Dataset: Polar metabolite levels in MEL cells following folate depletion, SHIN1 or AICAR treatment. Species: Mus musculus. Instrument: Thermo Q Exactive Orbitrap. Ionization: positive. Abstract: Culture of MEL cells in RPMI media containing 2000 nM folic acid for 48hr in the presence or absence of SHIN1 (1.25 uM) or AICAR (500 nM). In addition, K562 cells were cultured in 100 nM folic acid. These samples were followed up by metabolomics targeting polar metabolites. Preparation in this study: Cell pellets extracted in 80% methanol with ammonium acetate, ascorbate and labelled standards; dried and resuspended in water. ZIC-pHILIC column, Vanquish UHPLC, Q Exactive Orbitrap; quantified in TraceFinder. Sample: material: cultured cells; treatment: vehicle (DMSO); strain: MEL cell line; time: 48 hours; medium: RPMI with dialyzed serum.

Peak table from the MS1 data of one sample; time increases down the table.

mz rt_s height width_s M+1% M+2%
351.104 507 7.1e5 17 - -
259.006 507 5.2e5 9 - -
257.077 509 1.9e6 14 9 -
143.045 509 9.4e5 16 - -
214.071 509 8.7e5 16 - -
268.067 509 7.3e5 14 - -
122.027 509 5.8e5 14 - -
218.048 509 5.5e5 14 - -
243.061 509 5.1e5 23 - -
315.038 509 3.4e5 10 - -
139.119 509 3.3e5 14 - -
273.072 510 5.0e5 18 - -
338.109 510 3.2e5 23 - -
471.127 510 3.0e5 10 - -
302.053 511 1.2e6 18 - -
666.133 511 3.6e5 14 - -
390.097 511 3.5e5 10 - -
400.126 511 3.3e5 19 - -
116.034 511 2.5e5 16 - -
319.023 512 1.3e6 17 10 8
318.027 512 3.7e5 12 - -
495.140 513 1.7e6 17 21 -
201.016 513 1.2e6 11 - -
190.071 513 1.0e6 16 - -
147.077 513 9.3e5 41 - -
574.096 513 8.5e5 11 - -
200.017 513 7.9e5 46 - -
325.032 513 7.4e5 11 - -
372.141 513 6.4e5 17 10 -
291.083 513 3.6e5 24 - -
355.076 513 3.1e5 10 17 15
144.982 513 2.9e5 27 - -
282.119 513 2.8e5 10 - -
288.072 513 2.7e5 16 - -
412.049 513 2.4e5 11 - -
265.112 514 5.7e5 18 - -
325.053 514 5.6e5 11 - -
349.077 514 5.0e5 16 - -
330.130 514 4.1e5 15 - -
290.087 514 2.6e5 27 - -
348.140 514 2.5e5 14 - -
403.128 514 2.4e5 15 - -
334.077 515 2.1e6 9 11 -
338.051 515 1.9e6 8 - -
175.024 515 1.9e6 11 - -
160.024 515 1.8e6 16 - -
340.048 515 1.7e6 8 - -
130.050 515 1.7e6 23 - -
156.029 515 1.7e6 20 - -
407.094 515 1.7e6 10 15 -
308.091 515 1.5e6 17 18 -
369.114 515 1.5e6 28 - -
231.098 515 1.5e6 39 - -
178.035 515 1.4e6 25 - -
374.070 515 1.4e6 12 13 -
201.051 515 1.4e6 9 - -
191.067 515 1.3e6 23 - -
162.040 515 1.3e6 20 - -
192.087 515 1.3e6 18 - -
146.045 515 1.2e6 11 - -
258.045 515 1.1e6 7 - -
446.054 515 1.1e6 7 - -
313.034 515 1.1e6 7 6 -
245.066 515 1.1e6 16 - -
298.077 515 1.0e6 10 - -
180.051 515 1.0e6 11 - -
342.080 515 9.7e5 15 4 -
336.054 515 9.7e5 8 - -
229.082 515 9.7e5 16 - -
250.092 515 8.9e5 23 - -
176.056 515 8.5e5 11 - -
444.057 515 8.4e5 8 - -
153.066 515 7.8e5 14 - -
342.044 515 7.5e5 8 - -
261.072 515 7.1e5 18 - -
157.013 515 7.1e5 9 - -
144.029 515 7.1e5 14 - -
348.071 515 7.0e5 6 - -
128.034 515 7.0e5 41 - -
194.085 515 7.0e5 77 - -
225.072 515 7.0e5 11 - -
319.114 515 6.9e5 18 9 -
363.121 515 6.9e5 9 23 -
448.052 515 6.9e5 7 - -
208.082 515 6.9e5 23 - -
158.045 515 6.5e5 20 - -
172.024 515 6.4e5 23 - -
285.047 515 6.3e5 8 - -
284.077 515 6.2e5 17 - -
200.056 515 6.2e5 25 - -
194.066 515 6.2e5 16 - -
144.066 515 6.2e5 73 - -
499.058 515 6.1e5 7 - -
304.114 515 5.9e5 17 - -
346.125 515 5.9e5 11 7 -
214.032 515 5.8e5 27 - -
398.093 515 5.6e5 17 7 -
393.051 515 5.5e5 6 - -
497.061 515 5.3e5 6 - -
206.066 515 5.0e5 18 - -
